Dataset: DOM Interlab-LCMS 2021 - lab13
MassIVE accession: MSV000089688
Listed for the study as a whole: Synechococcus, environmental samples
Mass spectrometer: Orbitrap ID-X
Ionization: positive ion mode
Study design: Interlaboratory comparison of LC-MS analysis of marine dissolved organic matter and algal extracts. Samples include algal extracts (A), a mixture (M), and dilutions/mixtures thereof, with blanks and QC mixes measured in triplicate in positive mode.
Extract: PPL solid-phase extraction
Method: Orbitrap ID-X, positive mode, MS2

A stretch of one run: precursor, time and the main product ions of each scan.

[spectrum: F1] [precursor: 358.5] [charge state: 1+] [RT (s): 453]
Product m/z	Rel. Int.
235.3	146
263.4	155
281.4	174
281.4	139
291.4	184
309.4	186
309.4	180
323.4	140
323.5	285
340.6	149
341.5	159
341.5	243
358.6	1000
358.6	557

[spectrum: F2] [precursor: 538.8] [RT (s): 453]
Product m/z	Rel. Int.
173.5	159
457.6	109
471.6	131
475.7	120
485.7	120
485.7	146
503.7	284
503.7	217
504.7	132
521.7	130
521.7	275
522.7	184
538.8	148
538.9	1000

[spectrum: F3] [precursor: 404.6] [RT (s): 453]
Product m/z	Rel. Int.
173.5	74
231.3	82
291.4	84
295.4	80
309.4	137
337.5	156
351.5	75
355.5	110
369.5	150
386.6	92
404.6	95
404.6	145
404.6	1000
404.7	401

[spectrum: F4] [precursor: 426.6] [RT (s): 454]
Product m/z	Rel. Int.
331.4	543
331.5	422
349.5	513
359.5	398
359.5	391
363.5	550
373.5	509
377.5	676
377.5	429
391.5	859
391.6	1000
409.6	869
409.6	737
426.6	535

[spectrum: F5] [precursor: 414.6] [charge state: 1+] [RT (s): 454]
Product m/z	Rel. Int.
261.4	317
289.4	317
303.4	424
307.4	326
321.5	527
335.5	323
339.5	427
349.5	633
353.5	358
363.5	430
367.5	623
381.5	284
381.5	1000
399.6	481

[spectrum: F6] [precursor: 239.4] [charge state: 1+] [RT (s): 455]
Product m/z	Rel. Int.
85.1	1000
95.2	306
97.2	332
107.2	416
125.2	816
137.2	612
139.2	307
161.3	356
163.2	313
179.3	521
197.3	227
203.3	204
221.3	501
239.4	438

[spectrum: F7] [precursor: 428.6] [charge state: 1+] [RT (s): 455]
Product m/z	Rel. Int.
273.4	295
287.4	265
315.4	287
319.4	280
333.5	515
347.5	353
351.5	381
361.5	481
365.5	422
375.5	378
379.5	530
393.5	1000
393.6	302
411.6	720

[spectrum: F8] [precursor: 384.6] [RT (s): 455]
Product m/z	Rel. Int.
117.2	1000
175.3	441
233.4	175
289.4	241
289.4	158
303.5	134
307.4	190
321.5	153
335.4	229
349.5	279
349.5	319
367.5	320
367.5	247
367.6	685

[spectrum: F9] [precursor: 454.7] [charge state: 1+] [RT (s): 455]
Product m/z	Rel. Int.
361.5	621
361.5	349
375.5	383
379.5	373
389.5	461
389.5	475
393.5	443
403.5	349
403.6	587
407.5	735
421.6	1000
421.6	910
439.6	726
439.6	498

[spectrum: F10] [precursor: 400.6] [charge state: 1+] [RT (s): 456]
Product m/z	Rel. Int.
242.4	491
305.4	454
323.4	341
333.5	449
337.5	324
337.5	314
347.5	447
351.5	441
351.5	505
365.5	415
365.5	1000
383.5	413
383.5	644
400.6	603

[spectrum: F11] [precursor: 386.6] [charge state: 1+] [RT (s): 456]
Product m/z	Rel. Int.
233.3	436
275.4	483
293.4	563
293.4	576
303.4	510
311.4	513
321.5	818
325.5	469
335.5	616
339.4	695
339.5	468
353.5	592
353.5	1000
371.5	438

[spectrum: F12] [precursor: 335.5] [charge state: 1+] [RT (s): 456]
Product m/z	Rel. Int.
69.1	295
114.2	708
131.2	781
197.4	252
199.4	269
215.3	256
229.3	288
257.4	227
267.5	678
289.4	233
317.5	238
335.5	492
335.6	293
335.6	1000

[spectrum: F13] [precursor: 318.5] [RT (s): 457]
Product m/z	Rel. Int.
97.2	354
99.1	332
101.2	219
115.2	182
173.5	180
205.3	180
209.3	174
237.4	260
241.3	176
265.4	625
269.4	192
318.4	177
318.5	411
318.6	1000

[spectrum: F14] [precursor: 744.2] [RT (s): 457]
Product m/z	Rel. Int.
124.2	113
135.2	117
146.8	60
146.9	86
173.5	118
252.7	57
258.4	116
276.5	83
690.0	59
710.0	58
712.1	67
726.2	92
727.2	142
744.2	1000

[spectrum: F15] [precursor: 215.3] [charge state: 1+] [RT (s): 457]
Product m/z	Rel. Int.
69.1	468
95.2	251
97.2	505
101.2	373
113.2	189
119.2	332
123.2	100
129.2	1000
137.2	302
147.2	108
155.3	581
165.3	209
173.5	102
197.3	188

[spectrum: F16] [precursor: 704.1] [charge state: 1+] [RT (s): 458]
Product m/z	Rel. Int.
155.2	13
173.5	108
173.6	19
179.3	13
190.3	126
220.4	104
248.4	68
311.4	14
616.0	169
617.0	97
669.9	15
686.1	13
704.0	46
704.1	1000

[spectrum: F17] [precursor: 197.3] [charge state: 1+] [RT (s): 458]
Product m/z	Rel. Int.
67.1	190
81.2	242
91.1	327
95.2	308
109.2	401
109.2	247
119.2	1000
123.2	337
137.2	244
137.2	887
147.2	274
165.3	396
169.3	473
197.3	240

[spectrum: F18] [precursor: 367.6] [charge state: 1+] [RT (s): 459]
Product m/z	Rel. Int.
117.2	1000
175.3	343
215.3	231
229.3	225
271.4	240
289.4	231
305.4	286
333.5	415
333.5	325
336.5	381
349.5	232
351.5	593
351.5	378
367.5	227

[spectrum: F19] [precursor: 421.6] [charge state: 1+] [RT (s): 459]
Product m/z	Rel. Int.
173.5	290
329.5	329
343.5	355
345.5	290
361.5	496
371.5	311
373.5	289
375.5	363
389.5	996
391.5	318
405.6	337
406.6	320
407.5	348
407.6	1000

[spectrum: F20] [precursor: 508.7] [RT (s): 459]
Product m/z	Rel. Int.
150.2	147
277.2	1000
413.6	182
455.6	115
455.7	144
459.6	152
473.7	292
473.7	182
474.7	118
491.7	304
491.7	146
508.7	128
508.8	179
508.8	192

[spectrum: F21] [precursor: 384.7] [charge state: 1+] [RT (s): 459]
Product m/z	Rel. Int.
117.2	1000
173.5	124
175.3	442
233.4	151
251.4	124
289.4	115
335.4	154
349.5	141
349.5	275
367.5	182
367.5	208
367.6	681
368.6	149
384.6	147

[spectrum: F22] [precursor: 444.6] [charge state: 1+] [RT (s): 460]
Product m/z	Rel. Int.
317.4	341
331.4	415
349.5	554
367.5	361
377.5	604
377.5	400
381.5	343
391.6	382
395.5	781
409.6	1000
409.6	634
427.6	608
444.7	376
444.8	473

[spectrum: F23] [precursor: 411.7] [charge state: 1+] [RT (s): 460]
Product m/z	Rel. Int.
98.2	21
201.3	51
244.4	22
258.4	36
345.5	20
349.5	22
359.5	19
363.5	21
375.6	42
377.5	44
393.7	290
394.7	72
395.6	41
411.7	1000

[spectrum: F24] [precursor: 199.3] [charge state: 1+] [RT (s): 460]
Product m/z	Rel. Int.
55.1	164
57.1	301
79.1	86
83.2	81
93.2	262
111.2	81
111.2	250
121.2	85
121.2	73
135.3	75
139.2	1000
163.3	220
167.2	369
181.3	130

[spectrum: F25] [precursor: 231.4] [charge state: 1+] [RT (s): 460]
Product m/z	Rel. Int.
55.1	71
83.2	50
93.2	300
111.2	213
121.2	124
139.2	1000
153.2	39
167.2	596
171.3	44
199.3	48

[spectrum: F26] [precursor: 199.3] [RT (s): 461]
Product m/z	Rel. Int.
55.1	157
57.1	288
79.1	64
83.2	81
93.2	267
111.2	68
111.2	256
121.2	89
121.2	78
135.3	76
139.2	1000
163.3	224
167.2	355
181.3	116

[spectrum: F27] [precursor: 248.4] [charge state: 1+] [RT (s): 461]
Product m/z	Rel. Int.
55.1	32
83.2	32
85.0	33
93.2	195
111.2	159
121.2	96
139.2	1000
153.2	51
167.2	900
171.3	69
185.3	30
199.3	320

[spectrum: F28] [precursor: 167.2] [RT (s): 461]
Product m/z	Rel. Int.
55.1	670
55.1	154
79.1	83
83.2	208
85.0	236
93.2	189
95.1	68
107.2	76
111.2	186
111.2	421
121.2	92
139.2	1000
167.2	247
167.3	78

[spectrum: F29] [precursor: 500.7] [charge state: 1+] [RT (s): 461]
Product m/z	Rel. Int.
387.5	329
391.5	290
405.6	396
419.6	294
433.6	576
433.6	332
437.6	281
447.6	391
447.6	409
451.6	587
465.6	1000
465.7	600
466.6	348
483.7	529

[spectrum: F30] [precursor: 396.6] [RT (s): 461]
Product m/z	Rel. Int.
301.4	477
315.5	473
319.4	414
319.5	351
333.5	376
343.5	386
347.5	409
347.5	422
361.5	575
361.5	1000
379.5	758
379.6	950
396.6	521
396.6	384

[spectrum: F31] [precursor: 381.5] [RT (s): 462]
Product m/z	Rel. Int.
215.3	417
229.3	358
243.3	442
257.4	354
287.4	449
301.4	389
303.4	644
319.5	515
321.5	391
331.4	358
347.5	851
363.5	408
365.5	1000
381.5	586

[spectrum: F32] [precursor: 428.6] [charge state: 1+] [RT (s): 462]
Product m/z	Rel. Int.
287.4	380
315.4	356
319.4	374
333.5	686
347.5	358
351.5	498
361.5	621
365.5	448
375.5	383
379.5	804
393.5	1000
393.6	454
410.6	371
411.6	910

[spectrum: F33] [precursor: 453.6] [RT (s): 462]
Product m/z	Rel. Int.
359.5	491
373.5	349
387.5	383
391.6	332
401.6	471
405.6	481
419.5	412
419.6	1000
419.6	413
436.6	338
437.6	518
437.6	784
453.5	365
453.6	513

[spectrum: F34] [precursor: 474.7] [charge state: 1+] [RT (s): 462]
Product m/z	Rel. Int.
347.5	405
361.5	549
365.5	483
379.5	657
389.5	426
407.5	772
407.6	674
411.6	434
421.6	582
425.6	850
439.6	1000
439.6	846
457.6	386
474.8	490

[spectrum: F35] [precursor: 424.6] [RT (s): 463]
Product m/z	Rel. Int.
287.4	264
301.4	272
329.5	463
343.5	391
347.5	392
357.5	344
361.5	388
371.5	314
375.5	495
389.5	927
407.5	263
407.6	1000
424.6	383
424.6	561

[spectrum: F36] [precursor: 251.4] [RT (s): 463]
Product m/z	Rel. Int.
59.1	763
95.1	231
135.2	229
145.2	268
149.2	444
163.3	257
173.3	245
177.3	268
187.3	258
191.3	366
191.3	601
205.3	503
233.3	700
251.4	1000

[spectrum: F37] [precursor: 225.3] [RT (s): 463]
Product m/z	Rel. Int.
81.2	167
93.2	140
95.2	279
105.2	130
109.2	194
119.2	139
123.2	165
137.2	127
147.3	175
165.3	130
165.3	139
183.3	129
197.3	139
225.4	1000

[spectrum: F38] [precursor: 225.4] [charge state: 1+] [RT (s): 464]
Product m/z	Rel. Int.
81.2	170
93.2	133
95.2	345
105.2	138
107.2	152
109.2	216
123.2	214
137.2	184
147.3	210
165.3	267
165.3	173
183.3	134
197.3	169
225.4	1000

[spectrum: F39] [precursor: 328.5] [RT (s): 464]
Product m/z	Rel. Int.
187.3	205
191.3	261
205.3	231
215.3	252
233.3	436
247.4	268
251.4	305
261.4	399
265.4	299
275.4	316
279.4	499
293.4	720
311.5	807
328.6	1000

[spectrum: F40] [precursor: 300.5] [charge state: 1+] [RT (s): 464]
Product m/z	Rel. Int.
97.2	264
99.1	257
133.2	296
155.3	703
167.2	236
181.3	233
191.3	220
205.3	336
233.3	302
265.4	485
283.4	306
283.4	343
300.5	301
300.5	1000

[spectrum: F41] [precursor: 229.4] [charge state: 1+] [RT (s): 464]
Product m/z	Rel. Int.
83.2	419
93.2	404
95.2	216
97.2	255
111.2	1000
119.2	416
133.2	418
137.2	404
139.2	462
143.2	239
155.3	332
161.3	612
171.3	747
179.3	406

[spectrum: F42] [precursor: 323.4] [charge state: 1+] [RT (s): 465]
Product m/z	Rel. Int.
149.2	161
175.2	149
189.2	153
217.3	607
231.3	153
235.3	455
245.4	168
259.3	1000
263.4	159
277.3	844
291.4	764
305.4	140
309.4	177
323.5	286

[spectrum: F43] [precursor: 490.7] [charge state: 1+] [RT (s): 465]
Product m/z	Rel. Int.
167.2	244
411.6	312
425.6	252
429.6	300
439.6	262
443.6	407
457.6	885
457.7	408
461.6	312
474.7	281
475.6	486
475.7	1000
475.7	542
476.7	302

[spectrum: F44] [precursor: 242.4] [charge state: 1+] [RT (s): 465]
Product m/z	Rel. Int.
81.2	516
95.2	442
119.2	368
123.2	401
133.2	245
161.3	1000
171.3	364
173.5	799
179.3	547
189.3	416
207.3	340
224.4	252
242.4	347
242.4	291

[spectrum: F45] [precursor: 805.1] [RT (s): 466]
Product m/z	Rel. Int.
143.2	96
147.3	126
172.3	126
173.5	1000
211.2	108
260.1	99
360.6	263
365.5	112
379.5	118
393.5	115
424.0	111
620.7	98
805.1	332
805.3	194

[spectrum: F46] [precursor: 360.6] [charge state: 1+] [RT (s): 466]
Product m/z	Rel. Int.
81.2	93
95.2	457
98.2	166
112.2	110
123.2	255
140.2	499
155.3	312
158.3	199
172.3	1000
173.3	79
190.3	339
324.6	105
342.6	169
360.6	679

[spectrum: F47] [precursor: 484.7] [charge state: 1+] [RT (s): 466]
Product m/z	Rel. Int.
371.5	308
375.5	269
389.5	423
403.6	285
417.6	599
421.6	330
431.6	459
435.6	275
435.6	456
449.6	329
449.6	1000
449.7	412
450.6	280
467.7	654

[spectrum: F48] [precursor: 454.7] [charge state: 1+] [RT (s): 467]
Product m/z	Rel. Int.
201.3	760
361.5	425
361.5	372
375.6	376
379.5	344
389.5	382
389.5	511
403.6	428
407.5	492
407.6	397
421.6	710
421.6	1000
439.6	516
439.6	531

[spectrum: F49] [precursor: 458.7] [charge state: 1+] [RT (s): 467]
Product m/z	Rel. Int.
315.4	430
333.5	490
347.5	397
365.5	441
365.5	479
375.5	405
379.5	333
393.5	351
393.5	921
407.6	560
411.5	357
411.6	659
425.6	388
425.6	1000

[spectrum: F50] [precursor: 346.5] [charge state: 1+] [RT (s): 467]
Product m/z	Rel. Int.
107.2	337
121.2	177
149.2	834
153.2	235
167.2	739
181.3	346
205.3	211
247.3	548
265.4	210
279.4	1000
311.5	212
346.5	274
346.6	144
346.6	288

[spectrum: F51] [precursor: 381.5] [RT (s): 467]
Product m/z	Rel. Int.
131.2	538
215.3	469
245.4	405
259.4	403
287.4	489
289.4	399
303.4	578
305.4	461
319.5	572
322.5	424
347.5	884
365.5	1000
381.5	668
381.7	561

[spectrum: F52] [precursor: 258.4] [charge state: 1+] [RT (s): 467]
Product m/z	Rel. Int.
111.2	451
113.2	1000
121.2	69
173.5	35
177.3	119
195.3	98
205.3	89
223.4	379
241.4	253
258.4	51
258.5	34

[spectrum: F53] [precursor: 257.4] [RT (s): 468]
Product m/z	Rel. Int.
101.2	417
111.2	365
113.2	798
119.2	315
137.2	600
137.2	482
161.3	547
165.2	452
165.3	429
179.3	637
197.3	310
197.3	379
207.3	1000
223.4	285

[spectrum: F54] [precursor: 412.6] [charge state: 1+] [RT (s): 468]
Product m/z	Rel. Int.
271.4	333
289.4	321
299.4	309
317.5	502
331.5	409
335.5	355
345.5	464
349.5	436
359.5	370
363.5	646
377.5	974
395.5	361
395.6	1000
412.6	284

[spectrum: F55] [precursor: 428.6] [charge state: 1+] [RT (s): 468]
Product m/z	Rel. Int.
303.4	410
317.5	593
335.4	387
335.5	530
349.5	362
363.5	755
377.5	538
381.5	524
381.5	656
392.7	460
395.5	531
395.6	1000
413.6	369
413.6	508

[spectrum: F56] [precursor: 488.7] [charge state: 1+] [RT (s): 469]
Product m/z	Rel. Int.
361.5	513
375.5	550
393.5	594
403.5	444
407.6	435
411.6	473
421.6	1000
421.6	557
435.6	459
435.6	492
439.6	950
453.6	875
453.7	549
488.8	475

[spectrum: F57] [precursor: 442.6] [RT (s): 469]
Product m/z	Rel. Int.
329.5	295
347.5	430
361.5	344
365.5	309
375.5	570
379.6	346
389.5	426
393.5	322
393.5	610
407.5	329
407.6	1000
425.6	316
425.6	726
442.6	302

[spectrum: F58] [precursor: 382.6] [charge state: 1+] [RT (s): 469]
Product m/z	Rel. Int.
115.2	631
245.4	343
259.4	336
273.4	304
287.4	453
301.4	303
305.4	504
315.4	287
319.5	502
329.5	385
333.5	471
347.5	807
365.5	1000
382.6	396

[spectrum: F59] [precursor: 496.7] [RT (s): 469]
Product m/z	Rel. Int.
383.5	291
401.6	441
415.6	314
429.6	397
433.6	328
443.6	391
443.6	399
447.6	488
461.6	1000
461.7	625
462.6	391
479.7	744
479.7	367
480.7	343

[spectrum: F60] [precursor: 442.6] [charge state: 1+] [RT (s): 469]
Product m/z	Rel. Int.
289.4	369
317.4	370
331.4	349
349.5	638
363.5	340
367.5	371
377.5	528
377.5	450
381.5	436
391.6	377
395.5	758
409.6	1000
409.6	631
427.6	616

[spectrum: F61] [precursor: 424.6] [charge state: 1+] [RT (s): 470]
Product m/z	Rel. Int.
301.4	258
329.5	418
343.5	295
347.5	354
357.5	357
361.5	431
371.5	296
375.5	534
389.5	821
389.6	253
407.5	283
407.6	1000
424.6	276
424.6	517

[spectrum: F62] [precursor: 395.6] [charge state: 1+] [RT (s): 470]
Product m/z	Rel. Int.
131.2	352
259.4	356
275.4	352
287.4	344
303.4	595
317.5	363
319.5	370
321.5	361
331.4	385
335.5	540
349.5	465
363.5	1000
363.5	420
381.5	986

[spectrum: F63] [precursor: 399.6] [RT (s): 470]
Product m/z	Rel. Int.
261.4	324
287.4	406
305.4	620
319.5	386
321.5	321
323.5	351
333.5	491
337.5	345
347.5	326
351.5	440
351.5	623
365.5	1000
383.5	382
383.5	775

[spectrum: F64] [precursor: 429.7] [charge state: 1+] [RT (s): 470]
Product m/z	Rel. Int.
303.4	90
335.4	93
335.5	109
363.5	142
377.5	90
381.5	122
381.5	147
392.7	146
393.7	124
395.5	156
395.6	228
413.6	104
413.6	115
429.7	1000

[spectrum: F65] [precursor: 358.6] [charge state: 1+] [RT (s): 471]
Product m/z	Rel. Int.
214.4	53
229.4	104
245.4	27
256.5	76
263.4	37
281.4	30
291.4	28
295.4	29
309.4	27
309.4	41
323.5	55
341.5	34
358.6	1000
358.6	30

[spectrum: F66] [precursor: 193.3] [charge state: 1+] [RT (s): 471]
Product m/z	Rel. Int.
81.2	111
91.1	196
105.2	358
107.2	105
109.2	118
119.2	285
131.2	143
133.2	99
135.2	208
147.3	1000
149.2	235
165.3	148
175.3	202
193.3	603

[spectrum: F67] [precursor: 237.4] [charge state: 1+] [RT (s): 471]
Product m/z	Rel. Int.
93.2	98
107.2	85
109.2	96
121.2	97
135.2	153
149.2	110
159.3	261
163.2	158
177.3	181
177.3	120
181.3	159
219.4	141
237.3	114
237.4	1000

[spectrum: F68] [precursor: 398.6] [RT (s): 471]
Product m/z	Rel. Int.
131.2	929
275.4	342
289.4	318
303.4	502
321.5	493
331.4	401
335.5	469
345.5	370
349.5	706
363.5	978
363.5	661
381.5	1000
381.6	397
398.6	342

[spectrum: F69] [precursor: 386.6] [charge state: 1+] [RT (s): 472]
Product m/z	Rel. Int.
231.3	588
259.4	414
263.4	490
273.4	438
277.4	463
291.4	833
309.4	557
319.4	693
323.5	507
337.5	803
351.5	1000
351.5	524
369.5	754
386.7	772

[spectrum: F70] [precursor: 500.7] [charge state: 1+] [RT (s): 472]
Product m/z	Rel. Int.
373.5	440
387.5	454
405.6	686
415.6	365
423.6	353
433.6	706
433.6	436
447.6	442
447.6	511
451.6	604
451.6	367
465.6	1000
465.7	857
483.7	577

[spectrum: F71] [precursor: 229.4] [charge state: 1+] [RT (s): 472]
Product m/z	Rel. Int.
81.2	130
93.2	108
105.2	166
109.2	96
111.2	148
119.2	170
133.2	131
147.3	661
149.2	111
165.3	434
175.3	144
193.3	1000
211.3	221
229.4	218

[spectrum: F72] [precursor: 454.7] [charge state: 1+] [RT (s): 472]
Product m/z	Rel. Int.
341.5	345
345.5	300
359.5	577
373.5	391
377.5	393
387.5	516
391.6	398
401.6	443
405.6	646
419.6	1000
419.6	414
437.6	330
437.6	897
454.7	471

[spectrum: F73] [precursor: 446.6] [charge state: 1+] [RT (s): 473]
Product m/z	Rel. Int.
291.4	445
301.4	430
319.4	558
333.5	491
337.5	500
351.5	663
379.5	1000
393.5	426
397.5	840
411.6	933
429.6	433
446.7	428
446.7	622
446.7	409

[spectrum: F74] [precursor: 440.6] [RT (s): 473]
Product m/z	Rel. Int.
285.4	125
345.5	177
359.5	118
363.5	173
373.5	208
377.5	174
387.6	125
391.5	258
405.6	367
405.6	262
423.6	354
423.6	171
440.6	174
440.7	1000

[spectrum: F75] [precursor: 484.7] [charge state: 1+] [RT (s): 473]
Product m/z	Rel. Int.
357.5	332
371.5	325
375.5	303
389.5	428
403.6	294
417.6	577
421.6	305
431.6	387
431.6	317
435.6	598
449.6	1000
449.7	508
450.6	290
467.7	599

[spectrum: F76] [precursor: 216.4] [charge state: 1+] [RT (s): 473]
Product m/z	Rel. Int.
55.1	99
69.1	230
81.2	149
93.2	177
95.2	91
97.2	144
121.2	460
138.2	115
138.3	142
139.2	385
149.2	90
156.3	107
166.3	148
184.3	1000

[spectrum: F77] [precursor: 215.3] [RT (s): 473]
Product m/z	Rel. Int.
67.1	77
93.2	94
95.2	221
105.2	37
109.2	220
119.2	257
123.2	242
137.2	931
147.2	71
155.3	49
165.3	1000
169.3	93
183.3	87
197.3	172

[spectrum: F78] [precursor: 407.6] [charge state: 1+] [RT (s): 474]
Product m/z	Rel. Int.
227.3	255
257.4	232
269.4	267
327.5	246
329.5	315
345.5	225
373.5	218
373.5	381
375.5	254
389.5	370
391.5	395
391.6	536
407.5	698
407.6	1000

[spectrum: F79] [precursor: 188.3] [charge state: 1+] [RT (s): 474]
Product m/z	Rel. Int.
128.2	83
146.2	1000
174.2	245
188.3	265
188.3	44

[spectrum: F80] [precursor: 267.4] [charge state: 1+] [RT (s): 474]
Product m/z	Rel. Int.
109.2	417
111.2	1000
119.2	406
147.2	556
161.3	403
165.3	415
175.2	467
189.3	462
191.3	441
193.3	489
207.3	585
209.3	726
249.4	774
267.4	418

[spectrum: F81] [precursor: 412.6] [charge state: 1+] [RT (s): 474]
Product m/z	Rel. Int.
191.1	902
299.4	311
317.5	495
331.5	349
335.3	605
335.5	351
345.5	434
349.5	421
363.5	539
377.5	1000
395.5	367
395.6	877
412.6	312
412.7	670

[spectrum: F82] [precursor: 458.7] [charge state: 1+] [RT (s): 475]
Product m/z	Rel. Int.
173.5	402
287.4	406
333.5	461
347.5	509
365.5	538
375.5	484
379.5	414
393.5	469
393.5	965
407.6	529
411.5	505
411.6	824
425.6	515
425.6	1000

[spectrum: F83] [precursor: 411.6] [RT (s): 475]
Product m/z	Rel. Int.
189.1	902
271.4	283
299.4	281
317.5	466
331.5	337
333.3	574
333.5	335
345.5	381
349.5	445
359.5	377
363.5	485
377.5	1000
395.6	962
411.6	306

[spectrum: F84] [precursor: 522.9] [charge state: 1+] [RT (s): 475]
Product m/z	Rel. Int.
110.2	222
173.5	37
416.7	59
427.6	34
434.8	119
435.8	51
469.7	39
487.7	68
504.8	161
505.7	80
505.8	75
522.7	42
522.8	60
522.9	1000

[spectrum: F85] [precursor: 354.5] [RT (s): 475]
Product m/z	Rel. Int.
217.3	385
231.3	304
259.4	360
277.4	495
277.4	318
291.4	305
291.4	403
305.4	396
319.5	881
322.4	351
337.5	460
337.5	1000
354.5	343
354.6	406

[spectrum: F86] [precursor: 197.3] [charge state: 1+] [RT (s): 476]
Product m/z	Rel. Int.
55.1	34
67.1	63
91.1	35
93.2	48
95.2	79
105.2	50
109.2	39
109.2	69
119.2	138
123.2	1000
137.2	718
147.2	63
165.3	664
197.3	224

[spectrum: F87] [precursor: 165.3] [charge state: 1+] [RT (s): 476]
Product m/z	Rel. Int.
55.1	37
67.1	177
81.2	67
91.1	43
93.2	42
95.1	40
95.2	69
109.2	35
109.2	118
119.2	67
137.2	1000
165.3	280

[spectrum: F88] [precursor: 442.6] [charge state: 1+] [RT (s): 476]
Product m/z	Rel. Int.
317.4	457
331.5	382
349.5	608
367.5	440
377.5	753
377.5	576
381.5	482
391.6	407
395.5	949
395.6	381
409.6	1000
409.6	754
427.6	691
427.6	400

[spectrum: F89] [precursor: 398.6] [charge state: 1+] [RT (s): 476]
Product m/z	Rel. Int.
245.4	324
287.4	325
305.4	494
319.5	316
323.4	326
323.5	297
333.5	530
337.5	304
347.5	312
351.5	300
351.5	600
365.5	1000
383.5	343
383.5	598

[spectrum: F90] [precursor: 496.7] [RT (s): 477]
Product m/z	Rel. Int.
401.6	579
415.6	428
429.6	571
433.6	435
443.6	367
443.6	405
447.6	595
461.6	1000
461.7	715
462.6	349
479.7	779
479.7	446
480.7	364
496.7	360

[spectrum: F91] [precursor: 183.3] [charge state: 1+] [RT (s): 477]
Product m/z	Rel. Int.
55.1	106
67.1	214
81.2	85
93.2	98
95.1	112
95.2	272
109.2	227
114.1	109
119.2	144
123.2	228
137.2	495
155.3	1000
165.3	145
183.3	241
